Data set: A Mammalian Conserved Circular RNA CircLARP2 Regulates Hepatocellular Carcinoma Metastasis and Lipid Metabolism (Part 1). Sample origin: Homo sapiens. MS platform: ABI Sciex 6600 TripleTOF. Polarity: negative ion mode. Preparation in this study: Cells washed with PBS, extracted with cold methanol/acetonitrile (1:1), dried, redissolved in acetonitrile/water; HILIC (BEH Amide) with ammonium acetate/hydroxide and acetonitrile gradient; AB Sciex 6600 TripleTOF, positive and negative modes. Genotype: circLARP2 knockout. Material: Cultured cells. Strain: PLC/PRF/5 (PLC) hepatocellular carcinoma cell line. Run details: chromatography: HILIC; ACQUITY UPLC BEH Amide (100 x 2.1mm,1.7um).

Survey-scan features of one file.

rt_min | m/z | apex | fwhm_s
11.92 | 1565.177 | 1.0e5 | 4
11.92 | 991.640 | 9.9e4 | 7
11.93 | 844.550 | 6.7e5 | 6
11.93 | 952.630 | 6.2e5 | 8
11.93 | 678.531 | 4.8e5 | 7
11.93 | 880.647 | 2.5e5 | 7
11.93 | 888.594 | 1.6e5 | 4
11.93 | 709.462 | 1.5e5 | 6
11.93 | 1170.777 | 1.4e5 | 5
11.93 | 1591.192 | 1.4e5 | 8
11.93 | 912.539 | 1.2e5 | 4
11.93 | 870.657 | 1.2e5 | 8
11.93 | 763.571 | 1.1e5 | 11
11.93 | 1424.170 | 1.0e5 | 4
11.93 | 1454.913 | 9.3e4 | 7
11.95 | 627.534 | 4.8e5 | 7
11.95 | 786.532 | 4.5e5 | 7
11.95 | 760.588 | 2.4e5 | 10
11.95 | 915.616 | 1.4e5 | 7
11.95 | 233.155 | 1.2e5 | 41
11.95 | 232.932 | 9.2e4 | 6
11.97 | 824.620 | 5.6e5 | 10
11.97 | 820.550 | 4.1e5 | 6
11.97 | 1522.122 | 2.1e5 | 7
11.97 | 724.529 | 1.4e5 | 16
11.97 | 948.521 | 1.3e5 | 6
11.97 | 759.568 | 1.1e5 | 9
11.98 | 688.531 | 9.5e5 | 7
11.98 | 1558.185 | 5.4e5 | 11
11.98 | 1310.104 | 3.7e5 | 5
11.98 | 802.517 | 1.8e5 | 13
11.98 | 1472.110 | 1.7e5 | 5
11.98 | 1568.200 | 1.5e5 | 8
11.98 | 781.599 | 1.2e5 | 6
12.00 | 838.561 | 9.4e5 | 20
12.00 | 880.534 | 8.2e5 | 13
12.00 | 1532.166 | 4.7e5 | 9
12.00 | 1584.201 | 3.7e5 | 6
12.00 | 990.712 | 1.5e5 | 8
12.01 | 1512.103 | 1.0e6 | 8
